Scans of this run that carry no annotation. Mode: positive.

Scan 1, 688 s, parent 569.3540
mz,intensity
552.230,275
533.292,175
529.326,233
529.231,291
517.291,200
511.245,233
458.334,433
447.791,216
435.679,166
400.987,158
384.336,183
371.229,999
351.273,233
351.175,166
329.053,166
300.802,166
299.141,250
298.873,225
281.075,158
245.229,175
231.069,166
221.193,291
209.147,191
179.150,183
177.117,200
175.036,166
134.079,375
133.086,420

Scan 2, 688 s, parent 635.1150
mz,intensity
626.470,999
624.159,375
617.122,361
599.905,375
595.383,763
595.322,458
595.248,333
593.098,361
579.244,333
549.352,277
538.347,333
535.788,389
523.841,402
518.303,389
437.179,305
413.005,291
383.201,277
377.150,416
360.023,291
357.953,291
355.255,277
323.284,277
309.283,319
300.209,444
296.862,305
291.891,291
290.046,319
162.087,277

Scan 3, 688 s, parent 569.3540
mz,intensity
567.329,509
541.204,396
530.325,565
529.788,377
529.349,377
525.860,754
519.325,377
518.823,527
510.297,377
504.388,641
486.974,377
486.718,452
445.224,414
368.826,471
321.861,490
302.169,471
278.262,490
277.229,923
252.175,792
233.223,622
217.004,396
191.144,490
189.055,999
177.121,490
145.123,452
123.946,584
89.062,559
89.058,703

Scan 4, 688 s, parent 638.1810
mz,intensity
622.369,999
620.578,411
620.559,842
610.359,470
593.147,529
575.358,392
570.987,392
552.395,490
515.336,392
503.306,352
469.347,372
468.983,411
440.088,529
424.871,490
423.248,646
408.263,352
392.158,372
383.204,431
357.350,392
349.933,352
283.017,372
282.282,411
261.072,588
233.040,588
222.107,568
215.163,411
140.072,940
99.048,470

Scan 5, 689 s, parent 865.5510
mz,intensity
865.555,999
854.259,34
781.502,30
780.769,24
777.567,24
760.826,26
649.819,31
615.458,32
584.398,24
475.678,24
475.000,24
329.066,63

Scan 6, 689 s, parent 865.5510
mz,intensity
865.552,999
809.464,24
791.486,29
780.293,35
717.462,24
681.991,31
636.234,33
615.535,28
585.353,25
581.094,61
543.145,24
510.725,22
464.291,29
455.219,21
323.154,21
260.158,22

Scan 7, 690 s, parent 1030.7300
mz,intensity
1030.720,999
1025.200,42
971.580,72
929.615,51
883.543,34
873.573,34
868.617,34
811.877,64
794.300,34
756.677,40
703.505,72
197.093,38

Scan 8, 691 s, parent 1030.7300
mz,intensity
1030.717,999
1022.795,78
1009.911,58
984.515,55
963.643,63
949.976,58
938.889,58
854.574,63
780.322,72
753.508,52
519.923,72
485.205,55
237.915,58

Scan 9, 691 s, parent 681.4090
mz,intensity
678.505,321
636.487,321
539.350,428
526.277,945
521.342,321
506.863,517
505.353,410
470.175,482
424.195,374
402.323,357
401.224,999
397.255,678
360.384,321
346.326,374
325.279,321
325.264,321
283.263,374
185.103,339
177.158,428
81.071,571

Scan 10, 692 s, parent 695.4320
mz,intensity
695.425,999
660.448,141
635.340,150
625.451,133
603.395,57
577.365,57
565.969,59
563.393,69
525.360,99
525.326,108
525.151,49
512.984,64
510.946,76
470.928,49
462.874,64
425.263,59
395.179,59
329.174,59
327.166,47
320.119,86
297.175,111
293.251,47
291.276,84
227.131,52
175.133,69
157.052,49
123.035,59
117.093,57

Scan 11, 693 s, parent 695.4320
mz,intensity
677.428,954
666.808,999
652.442,500
642.496,522
615.519,477
612.966,431
607.395,409
607.201,522
597.122,545
595.862,568
580.292,477
559.279,545
547.355,681
524.383,409
467.302,500
397.254,409
395.178,477
356.253,409
339.292,431
311.010,409
286.959,545
229.129,431
217.037,409
101.108,431

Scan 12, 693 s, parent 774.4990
mz,intensity
774.508,999
763.978,61
757.533,55
757.386,64
738.447,76
717.364,102
713.493,58
705.368,64
698.450,64
692.913,55
628.324,114
625.417,58
623.007,96
607.261,76
597.767,67
560.884,55
535.713,53
500.332,73
404.200,53
351.210,88
340.010,53
287.194,53
235.153,70
202.078,53
175.089,53
149.014,55
142.959,108

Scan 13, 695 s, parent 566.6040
mz,intensity
562.642,639
555.290,346
554.621,333
530.412,333
529.315,346
527.325,586
521.364,266
518.185,320
509.323,559
507.354,413
444.807,280
443.798,266
442.800,266
403.343,280
401.090,293
379.945,280
365.289,453
346.193,346
315.177,999
297.264,320
281.077,533
252.005,253
233.024,280
135.108,360
123.045,253
107.966,320
98.113,306
81.077,493

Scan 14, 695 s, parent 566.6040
mz,intensity
564.618,524
549.286,749
526.376,524
525.253,524
523.353,599
521.337,524
521.305,999
509.355,624
509.304,599
508.340,874
503.329,574
496.361,574
493.883,649
462.948,599
456.535,624
409.338,549
394.247,649
333.286,574
323.099,524
299.166,500
295.140,500
250.172,500
239.128,649
236.174,974
233.180,524
221.155,824
201.053,649
89.055,624

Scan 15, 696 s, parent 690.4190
mz,intensity
682.250,575
672.495,462
646.511,217
633.465,236
630.267,386
622.377,377
588.437,207
573.424,462
552.951,349
535.346,415
529.367,320
526.057,236
509.408,999
477.070,283
475.787,273
444.530,264
416.870,226
398.199,207
397.336,490
337.136,311
328.938,198
327.011,245
315.181,236
258.837,584
210.120,226
195.110,198
109.103,217
103.075,236

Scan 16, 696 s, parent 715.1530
mz,intensity
715.163,999
686.943,6
592.917,5
565.988,7
556.124,5
460.111,5
447.347,6
382.170,6
369.233,5
309.020,6
255.072,5
227.202,7
200.144,10
139.047,10

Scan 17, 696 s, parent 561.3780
mz,intensity
561.385,999
527.174,79
525.410,148
521.286,69
520.252,73
499.306,76
493.355,98
493.284,240
478.191,85
458.387,73
454.502,66
442.236,82
438.289,69
431.264,76
395.129,66
373.288,208
351.226,66
351.052,174
349.227,76
332.217,98
329.134,69
319.199,73
301.224,133
295.053,104
258.790,73
249.121,114
183.104,76
178.028,360

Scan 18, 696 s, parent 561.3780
mz,intensity
526.368,402
525.361,373
525.347,603
521.338,305
517.391,280
516.307,780
515.274,378
510.804,402
504.265,512
503.361,646
463.208,305
460.958,317
459.924,524
453.274,305
449.304,341
439.804,280
438.163,268
435.097,280
427.228,682
409.994,585
401.210,353
393.133,292
314.693,292
301.215,853
301.145,999
176.089,256
139.152,341
59.056,402

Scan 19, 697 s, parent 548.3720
mz,intensity
531.404,161
513.364,142
512.372,136
509.119,241
506.333,179
503.296,148
502.420,136
495.564,148
491.392,148
477.324,136
463.369,204
461.326,130
455.255,179
443.203,130
441.344,229
420.365,173
417.312,433
416.031,155
391.280,136
348.977,161
315.163,136
265.171,253
264.162,999
264.149,463
222.986,142
180.106,155
177.127,167
123.120,148

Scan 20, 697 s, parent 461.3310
mz,intensity
425.289,266
425.243,255
423.285,999
421.380,383
400.368,238
399.327,234
391.237,255
380.324,245
377.005,287
374.354,340
341.014,234
305.147,298
301.142,234
299.934,255
298.181,255
265.114,468
238.123,223
233.222,330
220.194,234
201.123,266
190.022,234
155.090,372
151.109,319
145.102,223
127.104,425
107.973,276
95.081,276
80.947,255

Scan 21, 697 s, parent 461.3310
mz,intensity
444.360,126
443.357,999
433.275,126
423.295,461
423.273,669
421.338,211
421.282,697
421.261,137
405.212,291
403.324,120
325.141,143
301.146,183
300.125,131
262.175,126
238.161,251
231.177,749
227.104,126
223.138,149
223.100,149
190.058,286
178.088,154
172.116,360
163.039,177
147.117,154
128.955,240
119.090,154
119.052,154
97.106,320

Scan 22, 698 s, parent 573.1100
mz,intensity
562.212,175
555.536,216
553.992,208
544.116,999
543.143,208
543.118,357
533.236,175
527.403,158
527.370,266
505.074,208
488.327,183
482.267,191
476.201,191
466.198,183
463.261,233
445.345,158
437.112,166
413.353,249
385.365,199
376.809,158
361.272,199
332.150,332
293.172,233
236.163,258
235.161,191
140.070,175
134.100,233
109.100,224

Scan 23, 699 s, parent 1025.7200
mz,intensity
1025.705,999
1011.273,45
1010.284,152
990.887,33
981.471,33
979.618,33
941.681,33
914.463,38
908.594,48
908.214,88
827.663,35
825.379,55
787.220,32
745.569,45
544.515,47
402.224,42
312.998,30
163.109,37

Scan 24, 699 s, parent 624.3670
mz,intensity
624.361,999
585.209,171
583.307,110
578.499,147
574.483,110
566.945,147
543.433,386
543.391,159
522.315,147
500.241,153
399.332,153
373.187,122
363.167,257
352.893,122
351.306,116
347.200,214
285.110,153
252.205,129
243.018,110
231.128,147
215.179,129
205.094,202
169.048,153
158.092,141
137.097,116
119.954,122
115.076,294

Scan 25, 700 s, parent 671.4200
mz,intensity
631.967,386
627.471,473
623.340,928
600.528,333
599.473,473
590.971,386
590.302,999
531.320,438
509.413,368
504.946,403
501.023,718
481.360,490
472.205,350
471.384,526
469.360,618
469.347,320
459.282,333
375.212,421
347.301,368
309.160,823
294.205,350
277.199,333
233.174,386
221.119,438
210.085,438
200.134,421
153.094,315
117.094,403

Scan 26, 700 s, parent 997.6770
mz,intensity
984.704,525
982.008,774
913.648,550
912.380,550
905.903,624
893.017,474
856.468,999
826.006,449
815.631,600
796.420,700
719.329,474
624.382,550
581.354,525
517.235,624
509.353,774
445.752,500

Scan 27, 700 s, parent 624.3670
mz,intensity
612.525,237
602.254,389
588.384,169
587.348,262
585.386,178
578.426,212
547.201,212
543.299,161
536.838,262
510.987,229
510.337,161
492.352,161
471.373,195
467.265,220
467.143,406
457.361,220
433.247,212
389.133,161
369.323,999
367.134,186
331.209,203
324.196,254
243.221,305
242.099,203
231.178,229
173.079,195
135.120,169
123.951,288

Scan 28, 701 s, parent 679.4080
mz,intensity
679.404,999
670.970,191
662.589,295
660.740,321
657.919,226
650.439,182
650.409,200
630.279,182
624.373,174
620.374,165
587.253,426
580.096,209
573.465,182
555.496,365
552.431,191
539.439,269
526.840,252
474.266,304
447.305,209
446.208,191
422.221,226
417.034,200
392.898,243
384.163,287
307.171,469
292.022,200
217.208,191
140.148,356

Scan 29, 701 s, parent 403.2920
mz,intensity
403.292,681
386.305,404
369.328,702
364.064,553
362.272,510
362.203,404
344.210,425
284.284,489
276.193,510
255.207,510
227.178,383
226.136,999
219.182,425
205.038,383
184.103,383
174.060,574
107.969,787
89.964,383
79.059,404

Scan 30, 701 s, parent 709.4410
mz,intensity
696.429,470
692.874,352
692.629,470
682.337,352
663.155,783
662.470,470
658.743,352
638.390,646
608.979,725
606.344,999
595.449,470
565.254,921
533.350,392
522.357,392
521.348,352
507.339,588
426.335,588
386.959,509
383.129,392
318.876,666
301.079,725
294.131,392
242.171,372
239.262,470
164.923,509
160.070,568
59.050,372

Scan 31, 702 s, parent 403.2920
mz,intensity
387.305,444
386.277,999
385.256,333
385.221,380
368.180,333
366.416,444
363.275,903
305.240,285
280.208,444
270.039,285
257.125,285
253.231,396
242.125,285
219.207,365
194.994,349
163.006,523
160.010,349
146.997,349
123.034,285
109.100,380
95.087,285
88.999,285

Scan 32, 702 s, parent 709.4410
mz,intensity
693.186,437
671.338,583
670.001,396
595.287,375
548.590,500
536.815,375
522.364,479
505.344,999
481.309,375
468.792,500
453.203,437
433.433,375
429.173,458
411.240,375
390.061,416
329.041,645
323.271,999
312.118,396
311.298,437
275.060,479
255.230,416
243.107,375
211.147,458
138.924,375
111.078,874
97.099,416

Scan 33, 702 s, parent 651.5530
mz,intensity
634.576,119
633.559,56
633.543,72
605.323,53
601.536,57
571.458,40
567.187,50
565.365,61
463.326,88
460.106,54
437.238,40
413.332,60
413.288,66
396.346,43
396.331,102
395.332,496
395.314,167
383.793,38
378.320,126
378.305,99
377.317,999
371.333,102
359.315,121
263.240,161
211.145,41
141.075,82
137.130,40
115.087,518

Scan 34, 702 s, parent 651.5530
mz,intensity
634.577,33
633.561,185
616.382,23
509.317,24
506.339,29
505.378,25
413.338,83
413.326,38
397.349,29
397.323,23
396.334,78
395.337,324
395.323,234
379.320,70
378.322,192
377.320,999
372.163,31
371.321,39
359.307,23
354.335,39
310.954,23
278.223,31
264.249,55
263.239,72
250.191,54
125.105,28
115.088,215
115.081,49

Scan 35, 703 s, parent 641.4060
mz,intensity
641.413,999
623.417,48
623.383,27
618.390,27
612.575,34
609.343,27
601.366,30
596.394,28
596.352,30
556.517,36
547.122,71
535.381,33
465.073,27
362.949,30
340.963,45
322.301,48
305.156,28
263.206,43
257.124,28
246.239,49
243.017,30
213.119,39
179.024,31
177.114,27

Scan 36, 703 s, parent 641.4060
mz,intensity
617.888,538
603.403,589
601.888,486
601.411,538
600.866,742
583.904,512
581.436,563
558.066,512
537.226,512
525.386,538
500.843,461
478.762,461
468.373,999
453.229,691
452.122,461
399.200,512
385.182,615
300.238,563
298.199,461
177.116,870
167.907,666
151.112,486
101.056,589
89.062,486

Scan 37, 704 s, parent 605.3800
mz,intensity
605.385,999
597.395,48
587.394,27
576.895,71
576.453,23
565.314,28
560.298,30
524.319,27
517.357,25
515.349,33
487.394,44
459.273,28
439.233,46
437.235,77
435.216,36
393.305,36
385.205,25
365.206,25
363.060,24
315.050,36
229.103,47
215.090,38
209.157,32
189.088,24
174.993,29
136.079,52
105.075,32

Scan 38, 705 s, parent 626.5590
mz,intensity
592.382,279
587.348,312
583.254,491
582.197,279
578.864,301
552.400,268
530.266,457
481.358,256
477.361,335
429.229,301
427.219,457
420.394,301
384.388,301
384.285,279
301.079,312
297.287,999
284.262,502
283.269,346
283.253,692
277.138,234
269.254,845
269.243,643
255.228,814
242.892,234
241.228,547
193.163,268
147.089,480
115.084,335

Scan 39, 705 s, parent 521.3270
mz,intensity
483.371,140
446.384,146
444.800,127
434.322,225
433.355,291
382.188,200
377.302,115
371.169,225
362.242,115
359.204,170
351.799,146
348.975,182
337.867,152
297.146,115
283.263,146
265.111,188
250.186,140
241.082,146
229.132,115
211.094,152
210.093,455
209.089,571
209.073,999
200.176,115
183.072,297
163.154,115
112.106,134
100.113,152

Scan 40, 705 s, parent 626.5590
mz,intensity
582.412,516
541.320,258
468.196,243
408.289,184
371.161,339
343.133,199
338.849,317
318.294,317
310.173,214
303.082,236
298.281,368
297.287,842
297.271,166
283.269,855
283.249,354
269.248,589
255.241,999
245.099,398
239.176,177
230.126,243
226.952,243
224.164,206
180.169,228
140.073,272
131.076,383
131.070,258
103.042,258
95.093,265

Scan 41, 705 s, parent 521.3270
mz,intensity
503.420,113
481.286,79
480.272,83
476.414,69
463.333,162
427.327,76
414.264,69
407.106,96
403.322,69
393.231,72
387.229,69
386.338,76
381.311,76
351.197,151
339.177,76
313.149,210
265.102,138
258.151,72
209.094,127
209.077,999
191.172,83
186.174,72
186.101,72
174.949,79
166.126,124
153.099,76
142.096,96
112.110,124

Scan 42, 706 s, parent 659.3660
mz,intensity
659.359,999
641.608,265
639.298,295
597.425,265
592.367,310
579.239,265
578.454,310
575.822,486
566.635,280
554.886,413
544.341,265
513.996,383
503.304,752
468.353,427
447.221,280
433.466,324
391.306,265
371.221,265
346.253,369
323.079,324
304.135,295
267.028,310
264.937,265
259.201,324
227.130,530
175.154,501
111.048,265

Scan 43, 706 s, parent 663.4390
mz,intensity
646.530,860
635.387,500
622.362,804
620.302,527
619.330,527
618.383,999
606.400,666
551.414,582
541.434,638
523.510,527
505.356,555
477.323,555
473.163,694
437.262,582
417.126,804
411.190,555
394.235,832
349.200,694
337.192,582
325.164,610
309.286,555
275.118,582
244.125,500
243.134,527
234.111,582
206.899,638
179.178,971

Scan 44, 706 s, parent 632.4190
mz,intensity
598.426,296
598.390,178
597.426,178
597.367,178
580.300,170
555.416,170
530.226,207
512.422,170
484.373,192
473.250,178
471.357,170
470.364,599
469.360,441
469.346,403
455.347,266
450.386,215
441.332,437
427.307,259
417.339,192
410.337,429
396.982,303
359.172,999
307.198,355
249.049,170
232.145,422
231.127,170
213.109,266
199.101,281

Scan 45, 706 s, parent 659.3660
mz,intensity
627.462,204
619.028,204
613.477,500
601.426,326
580.428,204
578.968,204
531.335,999
529.008,387
522.060,265
516.944,234
513.333,204
513.319,635
501.949,204
499.464,265
485.298,296
456.344,397
455.330,204
447.286,459
403.159,418
403.129,245
349.248,245
306.804,296
220.169,296
219.053,255
194.122,255
173.110,214
133.091,265
107.966,234

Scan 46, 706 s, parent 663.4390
mz,intensity
646.116,171
627.333,261
622.986,189
607.288,234
605.399,324
583.503,189
569.876,162
565.511,171
537.228,243
534.346,180
531.121,189
518.349,216
510.299,270
467.307,414
417.335,198
410.258,216
377.211,243
375.847,162
349.244,216
309.287,171
307.267,180
307.140,162
303.156,162
275.160,792
250.174,198
217.101,999
184.064,180
182.148,171

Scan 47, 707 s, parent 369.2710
mz,intensity
369.268,931
354.253,709
352.246,507
329.241,507
329.233,999
324.186,481
314.190,633
313.183,785
302.132,481
299.100,557
280.106,760
269.134,481
266.113,456
251.259,912
249.143,507
207.102,481
200.248,836
197.158,456
193.076,532
163.061,760
149.051,456
139.033,557
126.028,456
125.024,456
120.050,481
120.006,456
108.025,633
81.072,836

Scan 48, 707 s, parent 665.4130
mz,intensity
665.421,999
646.085,64
630.461,37
628.893,36
622.360,36
619.436,41
607.398,44
594.413,51
589.823,44
580.378,36
562.348,73
516.380,36
507.348,107
477.327,96
464.312,56
409.289,34
391.138,34
385.379,73
357.359,122
340.143,64
282.278,63
282.247,39
273.052,34
261.094,56
250.909,34
140.069,39
117.091,35
117.085,37

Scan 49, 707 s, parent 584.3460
mz,intensity
584.341,615
567.391,322
566.294,322
562.855,451
562.351,999
554.880,580
554.853,338
554.431,322
554.378,387
554.355,483
554.308,612
552.026,371
549.395,338
549.320,322
541.146,371
539.328,354
536.298,403
527.368,322
364.927,419
361.286,532
361.271,387
327.195,403
274.148,322
243.095,338
207.061,403
197.187,387
177.117,661
174.032,338

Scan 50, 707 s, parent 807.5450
mz,intensity
807.534,999
792.559,46
770.321,55
745.689,90
745.524,53
712.492,60
695.323,53
679.427,46
564.338,41
537.464,51
503.098,41
477.254,41
431.073,55
425.329,58
407.054,41
302.931,51
290.801,53
263.055,41
238.154,44
223.142,67
59.050,69

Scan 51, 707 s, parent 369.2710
mz,intensity
352.267,265
352.225,578
351.283,253
351.260,313
351.236,518
338.154,999
313.198,289
309.166,301
279.140,349
269.174,385
267.162,626
253.117,301
250.128,289
219.146,481
210.038,301
206.128,253
196.147,241
193.131,301
192.146,313
191.159,385
187.013,241
174.064,301
171.116,241
164.914,241
164.126,325
121.091,361
93.030,241
91.053,421

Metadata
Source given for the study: cover crops
Preparation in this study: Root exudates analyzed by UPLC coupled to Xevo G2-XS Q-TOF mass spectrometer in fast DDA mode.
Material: root exudate
Project: CoverCrop RootExudates LCMS/MS DDA
Keywords: cover crops
